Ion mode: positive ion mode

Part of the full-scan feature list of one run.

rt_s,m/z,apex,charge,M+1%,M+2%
317,589.054,2.3e1,-,-,-
318,525.094,5.8e1,-,-,-
318,588.041,7.7e1,-,-,-
318,1531.164,7.3e1,-,-,-
318,633.046,3.7e1,-,-,-
318,469.013,3.6e1,-,-,-
318,983.167,2.6e1,-,-,-
319,955.168,8.2e1,-,-,-
319,1040.087,5.5e1,1,63,-
319,509.096,3.6e1,-,-,-
319,590.033,2.9e1,-,-,-
319,1010.137,2.5e1,-,-,-
319,830.120,4.2e1,-,-,-
320,999.175,3.5e1,-,-,-
321,845.168,6.3e1,-,-,-
321,416.245,4.5e1,-,-,-
321,133.104,7.3e1,-,-,-
321,149.137,2.8e1,-,-,-
322,993.199,4.6e1,-,-,-
322,130.012,1.6e1,-,-,-
322,102.015,1.4e1,-,-,-
323,331.071,2.7e1,-,-,-
323,829.133,1.7e1,-,-,-
324,837.199,3.5e1,-,-,-
324,115.966,1.5e1,-,-,-
325,186.956,3.4e1,-,-,-
326,158.004,3.8e1,-,-,-
327,149.023,2.0e1,-,-,-
327,771.171,3.3e1,-,-,-
328,491.088,5.1e1,-,-,-
328,141.963,3.1e1,-,-,-
329,112.019,2.0e1,-,-,-
330,401.136,1.7e1,-,-,-
331,773.198,4.5e1,-,-,-
331,963.198,5.8e1,-,-,-
332,737.181,3.1e1,-,-,-
332,772.173,2.5e1,-,-,-
332,177.054,2.5e1,-,-,-
332,518.112,2.2e1,-,-,-
332,479.129,1.5e1,-,-,-
332,771.154,5.7e1,1,52,-
332,714.147,5.6e1,-,-,-
333,775.125,3.2e1,-,-,-
333,715.142,5.7e1,-,-,-
333,836.189,4.2e1,-,-,-
334,592.159,6.1e1,-,-,-
336,186.954,3.2e1,-,-,-
336,169.984,1.6e1,-,-,-
337,401.132,1.8e1,-,-,-
338,128.956,4.6e1,-,-,-
338,491.091,2.8e1,-,-,-
338,186.958,2.8e1,-,-,-
338,867.213,1.4e1,-,-,-
339,564.243,1.5e1,-,-,-
339,519.231,2.8e1,-,-,-
340,599.264,5.8e1,-,-,-
340,804.190,3.7e1,-,-,-
340,419.132,3.4e1,-,-,-
340,111.989,1.8e1,-,-,-
342,659.125,6.2e1,-,-,-
342,141.964,3.7e1,-,-,-
342,115.968,1.6e1,-,-,-
342,741.150,4.7e1,-,-,-
343,711.138,4.6e1,-,-,-
343,671.149,3.2e1,-,-,-
343,641.135,2.9e1,-,-,-
344,130.012,2.5e1,-,-,-
344,741.130,2.0e1,-,-,-
344,102.019,1.6e1,-,-,-
346,128.953,4.6e1,-,-,-
348,659.116,2.5e1,-,-,-
348,158.002,3.0e1,-,-,-
348,741.161,1.6e1,-,-,-
348,1212.234,1.5e1,-,-,-
349,1309.976,6.1e1,-,-,-
349,1054.338,1.5e1,-,-,-
350,407.142,2.7e1,-,-,-
350,759.150,8.0e1,-,-,-
350,754.196,6.1e1,-,-,-
351,102.018,1.5e1,-,-,-
352,113.968,6.5e1,-,-,-
353,493.122,1.6e1,-,-,-
353,984.484,2.1e1,-,-,-
354,831.165,6.4e1,-,-,-
354,121.032,3.8e1,-,-,-
354,329.969,7.5e1,-,-,-
354,139.042,5.6e1,-,-,-
355,237.952,5.3e1,-,-,-
356,171.997,1.5e1,-,-,-
356,689.156,6.0e1,-,-,-
357,367.088,6.0e1,-,-,-
357,111.988,1.7e1,-,-,-
358,801.159,2.5e1,-,-,-
358,761.152,1.6e1,-,-,-
359,687.149,5.9e1,-,-,-
359,745.143,3.5e1,-,-,-
359,1490.593,2.0e1,-,-,-
359,1048.054,1.9e1,-,-,-
360,112.020,3.0e1,-,-,-
360,158.004,2.6e1,-,-,-
362,469.080,6.0e1,-,-,-
362,631.126,5.7e1,-,-,-
363,186.955,4.3e1,-,-,-
363,112.966,1.5e1,-,-,-
363,599.085,4.4e1,-,-,-
363,115.969,1.5e1,-,-,-
364,158.001,3.6e1,-,-,-
364,765.166,2.6e1,-,-,-
365,331.067,4.6e1,-,-,-
366,102.019,1.6e1,-,-,-
367,671.150,7.8e1,1,43,-
367,493.113,2.0e1,-,-,-
367,711.141,2.7e1,-,-,-
367,829.205,2.3e1,-,-,-
367,207.064,1.7e1,-,-,-
368,186.958,3.5e1,-,-,-
368,111.987,2.2e1,-,-,-
368,1702.212,1.8e1,-,-,-
369,130.013,1.8e1,-,-,-
370,1209.273,1.4e1,-,-,-
372,128.952,4.6e1,-,-,-
372,154.995,1.7e1,-,-,-
373,139.992,1.7e1,-,-,-
373,558.133,5.1e1,-,-,-
373,141.963,4.3e1,-,-,-
377,130.970,6.7e1,-,-,-
377,509.110,6.2e1,-,-,-
377,110.022,2.0e1,-,-,-
377,145.932,1.6e1,-,-,-
377,102.017,1.6e1,-,-,-
377,171.989,1.5e1,-,-,-
377,331.069,6.5e1,-,-,-
377,130.013,2.3e1,-,-,-
378,807.270,2.8e1,-,-,-
379,161.133,6.8e1,-,-,-
379,613.119,4.6e1,-,-,-
379,215.160,2.5e1,-,-,-
379,433.116,2.4e1,-,-,-
380,847.177,2.0e1,-,-,-
380,612.132,2.1e1,-,-,-
381,112.022,2.2e1,-,-,-
381,128.953,5.3e1,-,-,-
381,111.988,1.7e1,-,-,-
384,1539.340,8.5e1,-,-,-
384,743.163,6.0e1,-,-,-
384,965.221,4.3e1,-,-,-
384,112.963,1.6e1,-,-,-
385,255.204,5.8e1,-,-,-
385,177.053,4.9e1,-,-,-
385,600.297,3.2e1,-,-,-
385,575.136,3.0e1,-,-,-
385,834.094,1.7e1,-,-,-
386,169.980,1.8e1,-,-,-
386,925.191,1.4e1,-,-,-
387,141.962,3.4e1,-,-,-
388,102.017,2.1e1,-,-,-
388,130.010,1.4e1,-,-,-
389,158.005,3.6e1,-,-,-
390,128.954,5.2e1,-,-,-
390,111.988,2.4e1,-,-,-
393,141.962,4.2e1,-,-,-
393,154.990,2.3e1,-,-,-
394,158.001,3.3e1,-,-,-
397,729.314,2.6e1,-,-,-
397,112.019,2.4e1,-,-,-
397,801.239,4.8e1,-,-,-
398,102.018,1.5e1,-,-,-
401,115.969,1.8e1,-,-,-
401,112.021,2.5e1,-,-,-
402,100.514,1.5e1,-,-,-
403,317.231,2.4e1,-,-,-
403,171.995,1.4e1,-,-,-
404,110.022,1.9e1,-,-,-
404,557.132,4.5e1,-,-,-
405,838.209,3.6e1,-,-,-
405,803.181,3.2e1,1,28,-
405,785.357,1.6e1,-,-,-
405,130.015,1.9e1,-,-,-
406,112.021,2.8e1,-,-,-
407,141.964,5.1e1,-,-,-
407,130.011,1.9e1,-,-,-
408,110.026,2.0e1,-,-,-
412,158.006,3.4e1,-,-,-
414,102.020,1.6e1,-,-,-
414,143.962,1.4e1,-,-,-
415,156.974,2.1e1,-,-,-
415,111.988,2.0e1,-,-,-
416,128.955,5.4e1,-,-,-
416,415.135,2.1e1,-,-,-
417,110.022,2.7e1,-,-,-
417,141.961,4.2e1,-,-,-
418,847.162,2.0e1,-,-,-
418,115.968,1.9e1,-,-,-
418,177.054,1.7e1,-,-,-
419,156.968,1.6e1,-,-,-
420,600.261,6.4e1,-,-,-
420,581.263,2.4e1,-,-,-
420,130.012,1.6e1,-,-,-
420,112.963,1.4e1,-,-,-
421,491.112,1.8e1,-,-,-
421,141.965,3.9e1,-,-,-
422,171.991,1.6e1,-,-,-
422,102.019,1.5e1,-,-,-
423,130.970,5.8e1,-,-,-
423,100.514,1.5e1,-,-,-
423,186.957,4.4e1,-,-,-
424,839.162,3.3e1,-,-,-
424,861.155,1.4e1,-,-,-
424,330.058,5.4e1,-,-,-
427,141.963,3.9e1,-,-,-
427,550.101,3.1e1,-,-,-
428,301.059,7.7e1,-,-,-
429,719.327,4.2e1,-,-,-
429,424.129,3.3e1,-,-,-
429,247.197,1.4e1,-,-,-
430,159.116,8.0e1,-,-,-
430,1091.411,7.7e1,-,-,-
430,133.104,6.4e1,-,-,-
430,360.259,6.3e1,1,23,-
430,706.324,5.2e1,-,-,-
430,622.399,5.1e1,-,-,-
430,307.072,5.0e1,-,-,-
430,692.309,5.0e1,1,53,-
430,135.119,4.7e1,-,-,-
430,167.141,4.5e1,-,-,-
430,239.177,4.1e1,-,-,-
430,387.129,3.9e1,-,-,-
430,125.102,2.0e1,-,-,-
430,374.272,5.3e1,-,-,-
431,130.007,2.0e1,-,-,-
432,186.954,3.4e1,-,-,-
432,111.986,2.3e1,-,-,-
433,315.227,4.6e1,-,-,-
433,297.210,6.4e1,1,27,-
434,661.242,5.9e1,-,-,-
434,158.003,4.3e1,-,-,-
435,275.193,5.1e1,-,-,-
435,112.021,3.2e1,-,-,-
435,102.018,1.7e1,-,-,-
435,186.959,3.2e1,-,-,-
440,128.955,5.6e1,-,-,-
440,139.993,1.7e1,-,-,-
441,186.956,4.6e1,-,-,-
441,100.512,1.6e1,-,-,-
444,473.108,2.4e1,-,-,-
444,401.156,3.5e1,-,-,-
446,130.011,1.7e1,-,-,-
449,158.005,3.7e1,-,-,-
449,821.105,2.5e1,-,-,-
450,115.971,1.6e1,-,-,-
451,238.060,4.8e1,-,-,-
451,285.052,3.6e1,-,-,-
451,294.113,2.8e1,1,14,-
452,211.133,3.4e1,-,-,-
452,279.083,2.6e1,-,-,-
452,283.059,4.1e1,-,-,-
453,113.968,6.5e1,-,-,-
453,169.977,1.7e1,-,-,-
454,525.107,5.4e1,-,-,-
454,557.129,3.2e1,-,-,-
455,710.345,6.7e1,-,-,-
455,362.274,5.6e1,-,-,-
455,267.060,5.3e1,-,-,-
455,171.102,5.2e1,-,-,-
455,125.101,3.9e1,-,-,-
455,1101.483,3.7e1,-,-,-
455,1069.518,3.4e1,-,-,-
455,121.106,2.8e1,-,-,-
455,567.304,2.1e1,-,-,-
455,427.159,2.0e1,-,-,-
456,135.120,8.6e1,-,-,-
456,1097.463,8.4e1,-,-,-
456,133.103,8.3e1,-,-,-
456,596.259,7.3e1,-,-,-
456,699.382,7.3e1,1,42,-
456,151.115,5.4e1,-,-,-
456,882.407,4.9e1,-,-,-
456,389.154,3.9e1,-,-,-
456,779.252,3.1e1,-,-,-
456,1047.581,2.7e1,-,-,-
456,241.190,2.4e1,-,-,-
456,724.335,2.3e1,-,-,-
456,163.110,1.9e1,-,-,-
456,131.090,1.7e1,-,-,-
456,376.283,5.1e1,1,36,-
456,883.394,4.3e1,-,-,-
456,299.224,2.6e1,-,-,-
456,467.247,2.2e1,-,-,-
456,356.048,1.9e1,-,-,-
457,301.245,7.1e1,-,-,-
457,107.091,2.9e1,-,-,-
457,110.022,1.7e1,-,-,-
458,186.957,3.7e1,-,-,-
459,111.989,2.0e1,-,-,-
461,599.281,4.3e1,-,-,-
461,761.243,3.4e1,-,-,-
461,107.092,2.3e1,-,-,-
461,524.229,2.0e1,-,-,-
462,749.246,8.9e1,1,72,-
462,237.138,8.6e1,-,-,-
462,135.121,8.5e1,-,-,-
462,480.208,7.0e1,-,-,-
462,198.157,6.2e1,-,-,-
462,105.076,6.0e1,-,-,-
462,310.085,3.9e1,-,-,-
462,181.153,2.0e1,-,-,-
462,120.095,1.7e1,-,-,-
462,119.091,7.5e1,-,-,-
462,280.091,3.9e1,-,-,-
464,186.961,4.1e1,-,-,-
466,158.001,2.9e1,-,-,-
466,115.972,1.6e1,-,-,-
466,111.991,2.2e1,-,-,-
466,139.994,1.6e1,-,-,-
468,100.511,1.5e1,-,-,-
469,467.242,2.0e1,-,-,-
470,171.999,1.5e1,-,-,-
470,128.956,5.0e1,-,-,-
470,853.124,2.2e1,-,-,-
470,110.023,1.9e1,-,-,-
471,130.012,2.1e1,-,-,-
472,158.005,3.0e1,-,-,-
472,128.954,5.8e1,-,-,-
472,139.987,1.5e1,-,-,-
473,115.970,1.7e1,-,-,-
474,110.023,2.4e1,-,-,-
474,112.961,1.4e1,-,-,-
475,682.223,5.8e1,-,-,-
475,679.219,5.5e1,-,-,-
475,684.200,3.9e1,-,-,-
476,284.243,2.1e1,-,-,-
476,154.989,1.7e1,-,-,-
476,487.254,4.7e1,-,-,-
476,641.209,4.3e1,-,-,-
476,623.227,2.5e1,-,-,-
477,609.256,5.2e1,-,-,-
477,111.987,2.1e1,-,-,-
477,1224.472,1.9e1,-,-,-
477,312.107,2.5e1,-,-,-
477,311.106,2.0e1,-,-,-
478,636.183,6.7e1,-,-,-
478,605.246,5.3e1,-,-,-
478,511.233,5.4e1,-,-,-
478,583.270,4.3e1,-,-,-
481,141.963,4.2e1,-,-,-
481,100.514,1.8e1,-,-,-
481,186.958,4.5e1,-,-,-
484,602.311,3.2e1,-,-,-
484,467.246,1.5e1,-,-,-
484,393.089,1.8e1,-,-,-
485,301.241,7.0e1,1,32,-
485,130.970,6.3e1,-,-,-
485,158.001,3.1e1,-,-,-
486,112.023,2.8e1,-,-,-
486,139.990,1.9e1,-,-,-
486,171.996,1.4e1,-,-,-
487,186.954,4.4e1,-,-,-
489,158.006,3.2e1,-,-,-
489,149.026,3.8e1,-,-,-
491,130.009,2.0e1,-,-,-
491,169.983,1.7e1,-,-,-
492,111.988,2.4e1,-,-,-
493,112.020,4.4e1,-,-,-
494,111.523,1.5e1,-,-,-
494,128.957,5.0e1,-,-,-
496,169.980,2.0e1,-,-,-
496,130.012,1.8e1,-,-,-
496,141.960,3.7e1,-,-,-
496,111.984,2.5e1,-,-,-
497,193.160,1.8e1,-,-,-
499,110.023,2.5e1,-,-,-
500,228.189,6.2e1,-,-,-
500,100.514,2.0e1,-,-,-
502,186.958,4.4e1,-,-,-
503,158.003,3.4e1,-,-,-
504,109.105,1.7e1,-,-,-
504,353.211,3.0e1,-,-,-
505,115.971,1.9e1,-,-,-
506,141.963,4.6e1,-,-,-
506,547.267,3.6e1,-,-,-
506,139.990,2.5e1,-,-,-
507,100.511,1.6e1,-,-,-
508,156.967,1.4e1,-,-,-
509,112.022,3.7e1,-,-,-
510,130.009,2.0e1,-,-,-
510,102.017,1.7e1,-,-,-
511,110.021,2.4e1,-,-,-
511,130.016,1.7e1,-,-,-
511,143.958,1.5e1,-,-,-
512,158.005,3.2e1,-,-,-
515,113.967,5.6e1,-,-,-
515,141.962,5.0e1,-,-,-
515,497.279,1.6e1,-,-,-
517,100.515,2.2e1,-,-,-
517,112.963,1.4e1,-,-,-
518,130.972,5.4e1,-,-,-
518,186.958,4.9e1,-,-,-
518,171.992,1.7e1,-,-,-
519,115.970,2.6e1,-,-,-
519,241.875,1.5e1,-,-,-
